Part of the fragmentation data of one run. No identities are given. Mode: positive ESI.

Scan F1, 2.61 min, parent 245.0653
picco 91.0236 int. 16 / picco 98.0280 int. 149 / picco 120.0441 int. 594 / picco 121.0472 int. 46 / picco 131.0108 int. 18 / picco 137.0310 int. 18 / picco 148.0320 int. 16 / picco 153.0239 int. 62 / picco 154.0302 int. 422 / picco 155.0346 int. 26 / picco 172.0650 int. 63 / picco 217.0760 int. 81 / picco 245.0648 int. 999

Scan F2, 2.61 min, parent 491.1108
picco 104.0196 int. 376 / picco 116.0347 int. 320 / picco 120.0442 int. 698 / picco 121.0479 int. 53 / picco 136.0365 int. 90 / picco 181.0474 int. 94 / picco 201.0523 int. 250 / picco 217.0769 int. 239 / picco 229.0406 int. 391 / picco 229.0951 int. 390 / picco 230.0999 int. 46 / picco 235.0847 int. 45 / picco 245.0656 int. 463 / picco 246.0688 int. 63 / picco 263.0713 int. 473 / picco 264.0741 int. 65 / picco 358.0677 int. 63 / picco 360.1028 int. 335 / picco 361.1063 int. 58 / picco 376.0750 int. 883 / picco 377.0782 int. 183 / picco 491.1105 int. 999

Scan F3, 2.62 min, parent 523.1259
picco 86.0666 int. 74 / picco 116.0344 int. 295 / picco 120.0445 int. 616 / picco 121.0481 int. 56 / picco 136.0358 int. 744 / picco 211.0889 int. 50 / picco 215.0825 int. 131 / picco 217.0764 int. 300 / picco 218.0783 int. 52 / picco 233.0688 int. 292 / picco 234.0728 int. 56 / picco 245.0648 int. 231 / picco 261.0568 int. 529 / picco 262.0593 int. 99 / picco 263.0722 int. 407 / picco 264.0734 int. 63 / picco 326.1248 int. 62 / picco 360.1020 int. 286 / picco 361.1053 int. 52 / picco 408.0910 int. 464 / picco 409.0938 int. 129 / picco 523.1262 int. 999

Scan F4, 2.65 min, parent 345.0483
picco 83.0105 int. 36 / picco 86.0447 int. 177 / picco 95.0052 int. 27 / picco 110.0093 int. 999 / picco 111.0124 int. 45 / picco 116.0060 int. 340 / picco 137.9911 int. 80 / picco 165.9740 int. 120 / picco 178.0409 int. 312 / picco 179.0443 int. 45 / picco 183.0542 int. 47 / picco 206.0226 int. 25 / picco 217.0403 int. 46 / picco 223.0411 int. 385 / picco 224.0441 int. 47 / picco 229.0382 int. 477 / picco 230.0394 int. 40 / picco 233.0219 int. 41 / picco 234.0042 int. 75 / picco 251.0224 int. 566 / picco 252.0261 int. 63 / picco 330.0272 int. 34

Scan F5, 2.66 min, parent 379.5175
picco 83.9931 int. 258 / picco 86.0449 int. 138 / picco 101.9963 int. 480 / picco 118.0203 int. 892 / picco 120.0142 int. 317 / picco 141.0268 int. 115 / picco 143.0402 int. 561 / picco 169.0106 int. 172 / picco 171.0237 int. 555 / picco 183.0176 int. 165 / picco 194.0223 int. 137 / picco 199.0041 int. 282 / picco 217.0231 int. 884 / picco 218.0241 int. 109 / picco 226.9856 int. 552 / picco 229.0013 int. 275 / picco 244.0052 int. 196 / picco 245.0027 int. 999 / picco 268.0297 int. 509 / picco 326.0043 int. 213 / picco 342.0111 int. 106 / picco 344.0069 int. 733

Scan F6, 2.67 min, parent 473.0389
picco 86.0447 int. 46 / picco 120.0140 int. 120 / picco 183.0542 int. 46 / picco 211.0359 int. 28 / picco 217.0208 int. 141 / picco 218.0254 int. 29 / picco 229.0368 int. 999 / picco 230.0397 int. 108 / picco 245.0034 int. 112 / picco 263.0038 int. 34 / picco 342.0093 int. 23 / picco 376.0333 int. 97 / picco 377.0344 int. 21 / picco 473.0395 int. 218

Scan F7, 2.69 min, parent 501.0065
picco 86.0446 int. 87 / picco 116.0055 int. 75 / picco 120.0137 int. 130 / picco 127.0167 int. 70 / picco 132.9875 int. 59 / picco 136.0007 int. 165 / picco 154.9986 int. 178 / picco 173.0376 int. 34 / picco 183.0527 int. 69 / picco 204.0313 int. 43 / picco 212.9758 int. 147 / picco 215.0271 int. 69 / picco 217.0197 int. 89 / picco 229.0374 int. 115 / picco 229.9947 int. 999 / picco 230.9952 int. 76 / picco 233.0096 int. 66 / picco 245.0004 int. 72 / picco 260.9905 int. 73 / picco 337.0526 int. 118 / picco 365.0346 int. 88 / picco 407.9851 int. 36

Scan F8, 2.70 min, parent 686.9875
picco 86.0441 int. 71 / picco 120.0135 int. 135 / picco 157.0128 int. 90 / picco 166.9924 int. 137 / picco 170.9861 int. 72 / picco 184.9954 int. 108 / picco 188.9888 int. 107 / picco 207.0058 int. 95 / picco 211.9923 int. 140 / picco 216.9698 int. 226 / picco 217.9787 int. 76 / picco 229.0365 int. 999 / picco 230.0396 int. 124 / picco 287.9715 int. 94 / picco 308.9884 int. 95 / picco 331.0093 int. 63 / picco 440.0292 int. 293 / picco 441.0315 int. 75 / picco 533.9514 int. 101 / picco 534.9946 int. 62 / picco 684.0280 int. 70 / picco 685.0223 int. 100

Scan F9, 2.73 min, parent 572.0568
picco 98.0029 int. 66 / picco 120.0139 int. 179 / picco 125.9851 int. 81 / picco 169.0441 int. 297 / picco 170.0463 int. 27 / picco 195.0106 int. 28 / picco 197.0258 int. 629 / picco 198.0284 int. 67 / picco 217.0218 int. 222 / picco 218.0241 int. 29 / picco 245.0029 int. 139 / picco 263.0051 int. 31 / picco 279.0282 int. 127 / picco 294.0318 int. 71 / picco 342.0094 int. 28 / picco 376.0335 int. 322 / picco 377.0359 int. 72 / picco 441.0278 int. 65 / picco 473.0384 int. 999 / picco 474.0412 int. 255 / picco 475.0437 int. 33 / picco 572.0574 int. 804

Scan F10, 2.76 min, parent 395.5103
picco 84.0298 int. 135 / picco 86.0443 int. 440 / picco 91.0018 int. 228 / picco 110.0081 int. 197 / picco 116.0048 int. 412 / picco 120.0119 int. 448 / picco 127.0174 int. 168 / picco 135.9998 int. 983 / picco 154.9980 int. 334 / picco 216.9848 int. 253 / picco 217.0242 int. 294 / picco 227.0012 int. 186 / picco 228.9786 int. 149 / picco 229.0372 int. 999 / picco 233.0073 int. 405 / picco 239.0040 int. 164 / picco 244.9992 int. 491 / picco 252.9946 int. 154 / picco 260.9918 int. 215 / picco 302.0001 int. 284 / picco 317.9878 int. 152 / picco 383.0314 int. 294

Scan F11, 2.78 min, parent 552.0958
picco 86.0442 int. 165 / picco 98.0026 int. 37 / picco 125.9850 int. 23 / picco 183.0520 int. 284 / picco 184.0569 int. 30 / picco 211.0336 int. 327 / picco 212.0367 int. 39 / picco 229.0359 int. 999 / picco 230.0379 int. 100 / picco 306.0601 int. 23 / picco 324.0619 int. 250 / picco 325.0661 int. 53 / picco 342.0640 int. 115 / picco 421.0658 int. 33 / picco 439.0681 int. 98 / picco 552.0961 int. 938

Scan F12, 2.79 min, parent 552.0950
picco 86.0443 int. 162 / picco 98.0023 int. 28 / picco 125.9851 int. 30 / picco 183.0526 int. 273 / picco 184.0540 int. 30 / picco 211.0337 int. 359 / picco 212.0373 int. 37 / picco 229.0354 int. 999 / picco 230.0390 int. 113 / picco 306.0594 int. 21 / picco 324.0621 int. 270 / picco 325.0636 int. 40 / picco 342.0628 int. 135 / picco 421.0660 int. 36 / picco 439.0673 int. 98 / picco 440.0693 int. 23 / picco 552.0951 int. 934

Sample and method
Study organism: Homo sapiens
Instrument: maXis
Preparation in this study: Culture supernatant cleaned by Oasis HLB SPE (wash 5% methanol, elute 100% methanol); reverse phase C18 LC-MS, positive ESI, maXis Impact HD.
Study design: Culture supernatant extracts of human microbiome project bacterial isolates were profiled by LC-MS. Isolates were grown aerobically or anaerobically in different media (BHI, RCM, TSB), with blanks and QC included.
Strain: Escherichia coli MS 115-1
Medium: tryptic soy broth
Method: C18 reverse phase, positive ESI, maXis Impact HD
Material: culture supernatant
Extract: SPE, 100% methanol elution
Setting: aerobic
Study: HMP cultures full set
Repository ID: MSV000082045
